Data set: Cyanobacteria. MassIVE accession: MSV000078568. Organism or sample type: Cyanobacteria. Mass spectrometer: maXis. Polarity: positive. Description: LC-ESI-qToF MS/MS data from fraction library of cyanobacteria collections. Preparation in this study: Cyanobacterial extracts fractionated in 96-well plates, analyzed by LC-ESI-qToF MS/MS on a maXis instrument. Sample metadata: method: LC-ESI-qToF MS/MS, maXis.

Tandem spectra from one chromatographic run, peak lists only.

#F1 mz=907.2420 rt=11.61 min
Product m/z, rel_int
227.0686, 999
363.1172, 304
771.2559, 231
159.0468, 230
635.2161, 205
625.6168, 175
905.0466, 161
567.1914, 150
703.2407, 135
631.5906, 132
610.6073, 130
771.9532, 119
839.2747, 115
904.0374, 113
661.6612, 111
613.5600, 105
581.5849, 100
431.1321, 97
630.7330, 95
662.6415, 90
499.1617, 84
773.2474, 83

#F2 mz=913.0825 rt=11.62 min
Product m/z, rel_int
532.6499, 999
644.7813, 789
771.9518, 610
772.9542, 552
551.5514, 521
531.6423, 505
580.5665, 473
911.0386, 473
592.5812, 468
591.5633, 436
567.1893, 426
227.0703, 400
439.3829, 400
645.7863, 368
417.5128, 363
552.5527, 363
159.0478, 352
911.1273, 331
639.6335, 326
494.8246, 321
577.5858, 316
565.5363, 310

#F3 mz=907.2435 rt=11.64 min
Product m/z, rel_int
227.0678, 999
363.1132, 402
904.0339, 374
635.2083, 367
905.0394, 316
417.5053, 292
771.9457, 292
531.6410, 266
431.1305, 258
703.2214, 241
661.6500, 226
771.2532, 223
644.7870, 221
567.1893, 195
626.5936, 187
575.5720, 180
210.2527, 178
839.2697, 172
658.8034, 131
159.0453, 129
295.0936, 125
494.8310, 118

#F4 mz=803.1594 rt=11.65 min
Product m/z, rel_int
227.0680, 999
431.1347, 247
363.1168, 220
159.0439, 212
635.2089, 181
499.1582, 152
800.4276, 119
331.3421, 113
775.3502, 113
310.3435, 107
665.6913, 107
594.6044, 103
670.3879, 103
202.0856, 101
269.1049, 101
567.1843, 99
770.4147, 99
531.1204, 95
146.1945, 90
387.4234, 90
737.3822, 90
799.9077, 84

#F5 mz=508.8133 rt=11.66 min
Product m/z, rel_int
371.3494, 999
441.5289, 967
167.0962, 950
506.8040, 886
225.2430, 854
422.4547, 838
439.3808, 805
476.0567, 773
464.7533, 677
265.0346, 644
465.5285, 612
307.0559, 580
279.3379, 451
227.0688, 435
505.7982, 435

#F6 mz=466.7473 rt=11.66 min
Product m/z, rel_int
227.0669, 999
431.1386, 945
464.7637, 878
222.0909, 634
257.2802, 634
231.0388, 594
140.1380, 567
266.1063, 567
382.4557, 567
234.1774, 540
329.1605, 540
397.4410, 500
353.2369, 486
155.8685, 473

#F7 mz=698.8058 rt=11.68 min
Product m/z, rel_int
431.1370, 999
227.0670, 987
567.1840, 605
499.1606, 448
363.1124, 352
159.0461, 254
635.2039, 189
421.1053, 116
697.0110, 113
696.8641, 105
418.0233, 103
188.7708, 100
695.8953, 98
476.0909, 96
295.0921, 93
636.1967, 91
673.7964, 91
227.1405, 85
568.1903, 83
656.2895, 81
669.8294, 81
243.3071, 80

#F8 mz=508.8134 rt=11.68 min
Product m/z, rel_int
227.0676, 999
371.3488, 774
134.1597, 433
458.5077, 416
133.1565, 400
193.2212, 400
441.5205, 350
468.0563, 333
464.7509, 300
505.8112, 291
439.3731, 225

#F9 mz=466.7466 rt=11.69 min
Product m/z, rel_int
159.0438, 999
464.7704, 915
225.8046, 578
216.9831, 542
464.5236, 518
227.0691, 494
339.7334, 494
465.0084, 494
212.2480, 482
329.3371, 482
401.1112, 469
266.1111, 433
430.0271, 433
295.0866, 421
463.5504, 421
464.0132, 421
363.1111, 337

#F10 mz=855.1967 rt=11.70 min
Product m/z, rel_int
602.6909, 999
363.1132, 358
227.0648, 354
603.6940, 241
500.1639, 199
448.1259, 151
499.1571, 137
604.7022, 113
431.1332, 107
505.2112, 105
244.0669, 97
647.1743, 94
853.1341, 92
567.1800, 88
448.2144, 86
602.4175, 86
266.1046, 84
294.8951, 84
322.3316, 84
325.2503, 84
431.2083, 84
432.1594, 84

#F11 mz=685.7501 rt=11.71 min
Product m/z, rel_int
683.7930, 999
227.0670, 883
567.1827, 326
229.0671, 298
635.3049, 287
683.4655, 287
359.4448, 281
379.0916, 270
150.1762, 265
185.2325, 265
343.1423, 265
363.1035, 265
388.4603, 265
159.0448, 259
264.2602, 259
543.6769, 259
665.8065, 259
214.7663, 254
592.6818, 248
569.5336, 237
609.2115, 237
677.2151, 232

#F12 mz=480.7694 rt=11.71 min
Product m/z, rel_int
440.2230, 999
343.1902, 862
344.3120, 843
227.0623, 784
275.1076, 784
442.5144, 764
187.1553, 705
441.5364, 490

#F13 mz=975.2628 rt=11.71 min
Product m/z, rel_int
227.0687, 999
159.0428, 559
363.1144, 539
839.2781, 311
431.1356, 299
295.0880, 244
499.1522, 212
567.1910, 205
438.7300, 203
771.2538, 182
772.2649, 145
364.1189, 140
635.2043, 136
704.2292, 131
229.0701, 127
288.1158, 124
321.0320, 115
703.2223, 113
843.5365, 108
379.0878, 99
667.5695, 99
840.2769, 99

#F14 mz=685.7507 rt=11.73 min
Product m/z, rel_int
227.0669, 999
683.7870, 445
431.1401, 283
272.3363, 247
448.1259, 189
616.8195, 178
617.8093, 173
363.1143, 170
159.0430, 156
499.1509, 148
449.1207, 145
185.2354, 143
243.3024, 137
348.1080, 137
667.8991, 132
215.2684, 129
494.8190, 129
383.1367, 121
273.0649, 118
647.3362, 118
228.0705, 113
353.0868, 113

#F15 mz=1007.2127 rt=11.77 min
Product m/z, rel_int
227.0680, 999
703.2238, 301
363.1141, 297
431.1372, 214
635.2188, 158
599.5840, 139
839.2753, 133
321.0318, 127
295.0934, 125
971.6561, 125
941.2904, 114
742.8423, 112
771.2438, 110
499.1646, 104
199.0772, 100
873.7920, 100
637.6295, 98
243.0461, 93
599.6404, 93
495.8304, 89
567.1713, 89
751.9235, 89

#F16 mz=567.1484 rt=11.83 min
Product m/z, rel_int
227.0672, 999
363.1165, 690
431.1382, 550
159.0446, 353
295.0938, 180
499.1613, 64
564.9042, 57
228.0721, 51
364.1185, 51
510.9000, 50
523.8406, 50
522.8304, 43
198.1213, 41
217.2708, 41
225.2222, 41
433.1512, 40
523.7911, 40
352.9191, 39
364.1606, 39
512.8227, 39
564.1851, 39
233.2921, 38

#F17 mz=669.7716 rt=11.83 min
Product m/z, rel_int
227.0670, 999
431.1371, 482
363.1078, 149
499.1586, 145
635.2282, 128
201.0568, 124
326.3502, 116
667.0522, 96
428.0943, 90
662.7870, 90
535.3478, 85
667.2626, 85
295.0905, 83
463.1098, 83
532.7487, 83
603.7723, 83
666.9219, 83
159.0516, 79
556.7875, 79
353.0313, 77
501.1623, 77
233.0277, 75

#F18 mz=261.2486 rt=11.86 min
Product m/z, rel_int
259.1686, 999
259.2506, 915
150.0328, 872
191.0807, 829
163.0282, 765

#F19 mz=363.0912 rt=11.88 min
Product m/z, rel_int
227.0684, 999
159.0438, 695
361.3268, 153
361.3731, 134
245.0896, 78
181.0796, 75
145.1799, 71
91.0247, 53
361.4178, 53

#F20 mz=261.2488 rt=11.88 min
Product m/z, rel_int
259.2433, 999
121.9145, 535
155.1885, 500
219.2144, 500
211.2662, 464
192.8510, 440
165.1800, 428
259.2089, 428

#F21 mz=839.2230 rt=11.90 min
Product m/z, rel_int
227.0682, 999
431.1366, 380
363.1149, 365
159.0467, 195
567.1800, 194
703.2295, 139
635.2134, 117
295.0850, 106
364.1232, 78
810.0288, 73
433.1378, 72
499.1568, 72
652.6663, 71
771.2574, 71
568.1818, 69
658.2714, 67
636.1996, 64
614.5754, 63
772.2514, 57
266.0947, 55
476.4312, 55
836.9112, 55

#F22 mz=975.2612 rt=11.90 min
Product m/z, rel_int
227.0683, 999
431.1358, 530
363.1129, 478
839.2743, 444
719.8108, 356
703.2371, 288
720.8068, 279
771.2529, 202
499.1582, 197
159.0455, 193
907.2826, 168
443.5166, 154
840.2736, 154
668.6731, 145
558.6450, 138
681.6400, 138
971.8900, 122
49.9487, 120
361.0912, 120
326.2213, 116
586.1899, 111
704.2514, 109

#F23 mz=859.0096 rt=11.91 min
Product m/z, rel_int
602.6895, 999
227.0660, 338
603.6966, 301
581.6157, 177
362.3786, 146
186.2206, 142
635.6140, 132
448.1296, 126
476.5242, 109
253.0112, 103
620.7136, 103
243.0503, 97
699.9198, 93
160.0486, 91
653.6414, 91
567.1920, 89
828.4687, 89
319.3772, 87
389.0470, 87
250.2424, 86
676.8140, 86
427.2718, 84

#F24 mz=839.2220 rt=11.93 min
Product m/z, rel_int
227.0684, 999
567.1835, 296
635.2040, 204
703.2339, 197
431.1367, 161
363.1166, 158
159.0431, 156
771.2498, 137
772.2468, 132
499.1579, 102
228.0718, 95
465.1465, 73
707.3678, 73
773.2189, 72
280.3155, 71
704.2522, 65
806.4287, 63
433.1246, 60
533.7326, 60
393.3963, 59
329.3990, 58
653.6316, 58

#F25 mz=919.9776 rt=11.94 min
Product m/z, rel_int
625.5423, 999
578.5829, 594
227.0655, 557
627.5460, 509
643.5604, 481
626.5466, 460
567.5007, 332
918.0654, 329
536.5152, 277
549.5240, 277
531.5062, 262
532.5186, 253
917.0840, 244
504.5256, 232
591.5545, 232
605.5861, 232
563.6273, 228
478.5207, 225
608.5892, 225
644.5645, 225
519.5472, 222
566.4975, 222

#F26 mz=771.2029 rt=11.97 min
Product m/z, rel_int
227.0655, 999
431.1306, 918
499.1512, 897
567.1757, 502
363.1118, 395
635.1971, 367
159.0421, 296
703.2132, 202
295.0883, 147
500.1512, 125
637.2075, 114
568.1893, 112
432.1307, 102
501.1575, 87
470.1575, 86
432.1812, 82
311.3252, 80
108.1323, 79
160.0435, 71
532.7932, 71
186.2126, 68
273.3351, 68

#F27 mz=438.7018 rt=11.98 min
Product m/z, rel_int
314.2644, 999
315.2884, 960
255.0060, 842
175.1253, 823
184.9707, 823
371.3534, 784
355.2892, 764
372.3676, 764
234.0863, 705
373.4130, 686

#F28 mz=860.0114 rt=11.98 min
Product m/z, rel_int
602.6837, 999
227.0639, 292
603.6876, 279
582.5968, 191
159.0449, 189
362.3694, 172
843.9049, 172
363.1132, 163
581.6094, 155
475.5186, 138
635.6047, 135
240.2007, 114
553.5168, 112
604.5601, 112
585.1895, 105
200.1945, 103
515.4880, 103
549.5158, 103
584.1625, 103
604.8657, 101
790.8672, 99
297.1417, 97

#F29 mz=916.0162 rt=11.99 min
Product m/z, rel_int
578.5805, 999
592.5651, 999
518.4891, 612
591.5563, 585
651.6076, 523
491.4875, 503
625.5359, 503
622.5849, 493
506.5258, 469
477.5045, 393
609.5739, 387
531.5232, 380
643.5493, 359
536.5115, 356
563.5497, 356
579.5803, 335
534.5295, 291
902.0066, 277
227.0631, 263
448.4510, 263
549.5319, 263
577.5735, 260

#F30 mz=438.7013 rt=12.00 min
Product m/z, rel_int
371.3465, 999
406.4222, 702
392.3288, 477
436.3128, 441
146.1913, 414
105.1211, 405
357.3278, 396
193.2211, 387
429.9878, 387
289.0517, 369
315.3260, 369
436.4251, 369
271.0060, 360
273.2813, 360
400.2607, 360
264.2792, 351
303.3099, 351
157.0610, 342
331.3761, 342
406.9018, 342
227.0654, 333
233.1819, 333

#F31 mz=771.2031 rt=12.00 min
Product m/z, rel_int
227.0635, 999
431.1296, 493
499.1508, 394
363.1064, 290
567.1764, 208
159.0426, 191
635.1910, 177
703.2206, 96
228.0672, 82
432.1300, 79
568.1725, 61
649.6024, 61
295.0890, 60
263.2675, 56
556.6938, 56
243.0459, 55
501.1184, 54
146.1913, 51
229.0669, 51
705.8169, 51
768.9156, 51
489.0512, 50

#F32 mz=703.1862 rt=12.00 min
Product m/z, rel_int
227.0637, 999
431.1288, 600
363.1054, 351
499.1499, 215
567.1796, 210
159.0427, 197
635.1960, 140
700.9478, 129
432.1306, 117
433.1259, 115
699.8410, 102
568.1880, 90
700.3392, 90
228.0637, 88
701.1122, 86
229.0652, 85
700.8314, 81
699.3257, 79
383.3765, 77
293.1060, 67
295.0887, 67
700.9036, 64

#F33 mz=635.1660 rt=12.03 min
Product m/z, rel_int
227.0643, 999
363.1057, 839
431.1288, 570
159.0424, 513
227.1046, 141
499.1430, 136
520.8311, 120
365.1156, 91
363.1635, 89
205.9936, 88
228.0796, 82
614.8003, 82
338.8077, 81
632.8394, 79
567.1812, 77
155.1485, 76
577.6041, 76
295.0886, 74
457.9294, 74
229.1931, 72
364.1137, 70
435.1572, 70

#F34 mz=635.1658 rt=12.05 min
Product m/z, rel_int
227.0654, 999
159.0419, 671
431.1291, 577
363.1086, 567
432.1304, 146
631.8813, 133
631.7581, 97
365.1126, 84
499.1553, 81
433.2339, 78
547.5469, 78
271.1602, 77
567.1761, 75
378.4320, 72
252.9973, 71
633.5970, 66
537.8429, 65
551.6061, 65
503.4605, 63
210.2549, 62
565.6143, 62
530.7307, 60

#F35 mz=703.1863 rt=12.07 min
Product m/z, rel_int
227.0650, 999
431.1307, 654
618.8567, 417
159.0426, 338
499.1501, 269
700.9050, 264
619.8655, 229
363.1095, 186
433.1353, 139
567.1768, 127
635.2018, 115
295.0863, 106
364.1193, 93
699.8355, 93
545.5939, 88
228.0652, 79
91.0299, 73
568.1821, 73
621.6171, 68
533.2796, 65
495.5174, 61
669.8120, 61

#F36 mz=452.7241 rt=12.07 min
Product m/z, rel_int
371.0050, 999
385.3833, 947
253.0042, 880
318.8142, 749
233.1977, 670
159.0456, 618
259.1541, 604
419.4764, 565
413.4684, 539
450.5211, 539
314.3487, 460
352.9831, 342

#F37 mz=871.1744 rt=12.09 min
Product m/z, rel_int
616.7032, 999
617.7092, 389
227.0646, 318
431.1281, 201
602.6733, 153
618.7010, 127
159.0457, 122
499.1575, 112
376.4018, 99
635.7416, 95
567.1837, 87
593.5690, 84
592.5726, 82
262.2702, 78
594.5775, 78
377.4020, 77
438.1077, 72
164.1664, 67
378.4406, 67
616.9169, 61
327.9621, 60
601.8047, 60

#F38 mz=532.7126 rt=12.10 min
Product m/z, rel_int
227.0624, 999
530.7841, 195
363.1024, 155
433.4749, 137
500.9994, 118
159.0409, 112
530.3589, 106
229.2091, 104
334.9734, 95
529.5840, 95
396.0838, 93
530.0939, 93
165.0038, 87
397.3087, 85
381.9875, 83
472.0377, 83
233.9185, 81
530.6074, 81
91.0204, 79
316.9566, 79
327.1083, 77
464.7925, 77

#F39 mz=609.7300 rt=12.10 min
Product m/z, rel_int
606.7280, 999
269.0999, 888
509.5801, 814
341.3885, 765
409.5045, 765
547.8134, 740
240.0430, 727
267.1120, 691
227.0655, 666
278.2827, 641
335.1264, 592
607.5894, 592
203.1733, 579
337.1046, 543
456.7395, 543
607.8246, 543
442.5135, 530
546.8729, 506
600.5943, 506
606.9662, 506
407.4329, 493
301.3243, 481

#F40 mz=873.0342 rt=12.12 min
Product m/z, rel_int
616.7072, 999
617.7106, 534
227.0649, 236
262.2737, 193
376.3990, 159
618.7132, 128
634.7253, 93
503.5656, 92
224.2724, 76
431.1326, 65
159.0422, 63
363.1098, 52
504.5644, 48
602.6759, 46
635.7314, 43
377.4049, 39
247.2727, 38
593.5801, 37
216.0292, 36
567.1765, 34
364.1143, 33
489.5686, 33

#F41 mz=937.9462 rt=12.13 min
Product m/z, rel_int
227.0655, 999
653.6254, 847
566.5745, 562
537.4972, 477
654.6283, 463
567.5828, 410
431.1330, 295
636.6079, 289
659.6203, 289
609.6176, 281
635.6062, 275
635.2168, 257
549.5562, 247
660.6281, 243
575.5550, 239
665.5540, 222
593.5823, 186
645.5966, 182
610.6240, 170
538.5038, 168
613.5505, 154
159.0451, 150

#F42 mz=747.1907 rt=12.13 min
Product m/z, rel_int
745.2108, 999
709.7426, 729
462.4023, 591
159.0415, 465
711.7474, 446
710.7452, 396
609.7637, 358
744.9170, 358
745.5540, 352
244.0696, 327
606.0660, 327
229.0921, 308
529.4131, 308
228.0991, 295
273.1280, 295
364.3881, 295
201.0488, 289
454.7648, 289
193.1667, 283
227.0702, 277
473.2199, 277
525.0848, 277

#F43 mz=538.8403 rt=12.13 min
Product m/z, rel_int
536.8790, 999
227.0651, 194
535.7391, 105
107.1392, 103
490.0707, 96
441.5254, 90
339.2166, 89
536.7405, 87
492.8195, 85
92.0622, 80
535.9359, 78
266.1052, 76
439.6971, 76
470.4833, 76
511.4565, 76
520.8609, 76
459.5564, 72
337.0884, 71
173.2132, 69
269.0972, 67
318.9501, 67
334.3042, 67

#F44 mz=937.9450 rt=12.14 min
Product m/z, rel_int
653.6312, 999
566.5774, 669
537.5040, 653
227.0676, 545
613.5536, 468
635.6094, 408
609.6188, 314
659.6237, 301
567.5840, 269
363.1067, 225
936.0410, 217
660.5867, 205
585.5326, 199
654.6302, 199
551.4822, 187
557.5245, 185
629.5561, 177
659.5919, 171
571.5358, 169
431.1317, 167
538.5034, 157
593.5812, 155

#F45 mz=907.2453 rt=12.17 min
Product m/z, rel_int
227.0664, 999
703.2278, 566
635.2039, 552
771.2477, 492
363.1154, 453
431.1348, 343
499.1594, 282
567.1780, 273
904.0272, 267
905.0355, 251
295.0856, 205
159.0444, 158
432.1426, 152
636.2028, 152
784.6635, 119
500.1691, 113
228.0756, 110
221.2769, 99
772.2520, 97
904.1119, 88
839.2663, 86
566.5607, 82

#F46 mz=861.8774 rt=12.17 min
Product m/z, rel_int
566.5775, 999
653.6296, 742
609.6142, 612
654.6279, 463
549.5657, 412
635.6130, 357
567.5768, 295
593.5812, 292
227.0683, 271
655.6489, 238
860.0500, 236
551.5649, 227
576.5676, 217
636.6152, 217
568.5914, 195
521.5478, 184
565.5712, 181
582.6071, 181
252.0122, 154
859.9893, 154
329.2623, 149
859.0682, 146

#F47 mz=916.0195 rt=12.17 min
Product m/z, rel_int
591.5592, 999
622.6006, 631
625.5420, 631
518.4959, 568
535.5082, 494
563.5535, 454
564.5615, 443
549.5386, 400
476.4999, 392
578.5837, 384
227.0634, 376
592.5657, 376
579.5899, 357
506.5345, 341
531.5159, 329
159.0456, 317
903.0266, 310
651.6184, 302
534.5254, 294
536.5126, 286
583.5096, 286
642.5508, 286

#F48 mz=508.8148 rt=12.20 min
Product m/z, rel_int
372.3521, 999
506.8157, 958
371.3484, 905
334.9865, 796
273.2871, 702
439.3712, 621
439.4862, 594
492.8027, 594
305.0504, 553
244.0700, 540
506.5912, 540
336.9748, 486
341.9803, 486
472.0298, 486
423.0206, 472
440.3771, 472
440.5007, 472
505.8079, 418
506.1104, 337

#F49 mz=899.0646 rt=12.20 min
Product m/z, rel_int
616.7112, 999
227.0681, 320
617.7167, 286
224.2790, 219
673.5928, 189
376.3958, 183
431.1356, 168
210.2544, 163
503.5654, 126
592.5604, 123
607.5847, 111
591.5610, 108
537.5290, 103
538.5366, 92
594.7289, 92
623.6000, 92
616.8120, 88
828.1291, 83
548.5439, 80
634.7351, 80
653.6117, 80
134.8375, 78

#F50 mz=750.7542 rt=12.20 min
Product m/z, rel_int
709.7479, 999
711.7474, 390
712.7476, 390
710.7541, 342
747.2244, 215
748.2375, 132
693.7107, 120
749.2430, 107
227.0673, 81
711.9066, 78
694.7095, 52
202.2452, 50
408.4446, 48
323.0734, 41
709.5136, 41
160.0446, 39
235.2705, 39
397.4382, 39
597.6996, 38
713.7573, 38
159.0450, 37
321.0304, 37

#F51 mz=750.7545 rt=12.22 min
Product m/z, rel_int
709.7491, 999
711.7490, 487
710.7521, 373
748.2374, 163
712.7546, 155
694.7206, 82
749.2442, 49
227.0634, 44
693.7375, 43
747.2471, 41
431.1359, 38
494.8141, 37
693.6995, 36
712.8336, 35
693.8092, 34
711.8490, 34
277.1770, 31
389.4131, 29
653.6534, 29
713.7602, 29
246.2485, 29
711.9338, 27

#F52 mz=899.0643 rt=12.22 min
Product m/z, rel_int
616.7138, 999
617.7189, 546
673.6005, 257
227.0680, 204
616.7718, 179
224.2800, 170
217.0349, 154
376.4003, 150
763.2180, 149
210.2567, 127
618.7103, 127
211.2607, 118
723.0492, 112
246.2786, 106
623.6125, 106
280.1772, 102
607.5764, 102
167.1827, 100
473.1549, 100
678.6635, 95
717.9313, 95
565.5440, 93

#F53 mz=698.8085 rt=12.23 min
Product m/z, rel_int
227.0671, 999
567.1806, 677
431.1321, 546
295.0924, 318
363.1125, 310
499.1545, 157
632.8932, 152
635.2036, 146
159.0439, 110
618.9449, 109
696.8289, 101
633.2673, 97
679.4830, 88
279.2983, 84
266.2040, 82
357.3464, 82
585.7421, 82
589.5391, 82
605.7214, 82
625.1772, 80
173.9090, 77
421.0993, 77

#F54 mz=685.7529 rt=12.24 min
Product m/z, rel_int
227.0668, 999
363.1140, 747
159.0403, 549
683.7919, 477
295.0876, 279
337.1011, 270
291.3538, 252
389.0602, 239
401.1935, 230
612.4072, 230
416.9930, 216
214.2673, 211
651.7928, 207
551.1120, 203
553.6099, 203
683.9940, 203
683.0643, 198
466.4543, 194
537.3826, 194
682.5483, 194
150.1978, 189
223.2748, 189

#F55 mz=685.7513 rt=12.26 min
Product m/z, rel_int
683.7863, 999
227.0667, 976
363.1039, 403
431.1330, 403
159.0464, 332
516.1612, 233
481.2408, 209
683.9399, 205
448.1361, 201
499.1705, 197
635.2330, 194
593.1266, 186
663.1019, 186
263.2577, 182
286.0111, 182
351.1476, 178
642.3008, 178
381.0958, 174
618.9214, 174
601.7712, 170
553.2451, 166
147.1403, 162

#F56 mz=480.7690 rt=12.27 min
Product m/z, rel_int
108.0255, 999
241.3051, 866
371.3612, 832
412.3245, 733
441.5284, 699
478.5159, 666
282.0464, 633
153.1761, 600
177.2268, 600
442.5356, 466

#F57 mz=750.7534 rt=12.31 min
Product m/z, rel_int
709.7495, 999
711.7498, 493
710.7539, 402
712.7513, 181
693.7086, 54
713.7563, 30
695.7029, 25
694.7101, 22
748.2357, 21
227.0685, 21

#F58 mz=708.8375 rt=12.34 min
Product m/z, rel_int
495.5203, 999
663.7955, 830
551.6121, 510
496.5244, 390
664.7988, 327
552.6135, 270
607.6992, 232
439.4304, 230
440.4270, 139
665.8049, 83
497.5260, 77
608.7012, 67
227.0666, 63
499.1691, 48
609.7248, 45
553.6217, 45
346.3432, 42
383.3379, 39
706.8576, 37
641.6838, 36
495.2947, 35
666.8189, 34

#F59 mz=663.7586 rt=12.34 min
Product m/z, rel_int
495.5168, 999
439.4261, 746
607.7061, 658
227.0659, 521
383.3373, 475
363.1126, 417
496.5264, 414
661.7952, 323
497.5398, 259
121.0493, 253
431.1385, 250
440.4305, 228
608.7018, 207
494.0066, 180
153.1388, 174
551.6187, 167
618.6721, 158
527.1969, 155
608.6346, 155
261.2747, 146
365.1234, 143
392.1117, 140

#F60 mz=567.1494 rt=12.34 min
Product m/z, rel_int
363.1112, 999
227.0668, 956
431.1346, 511
295.0881, 397
159.0441, 382
499.1619, 134
564.7959, 123
364.1428, 117
432.1339, 104
452.2238, 102
141.9358, 100
497.2500, 95
171.1743, 89
82.9686, 82
563.6566, 82
433.1589, 76
526.0551, 76
297.1467, 72
565.6429, 72
523.8389, 71
551.5922, 71
162.1388, 69
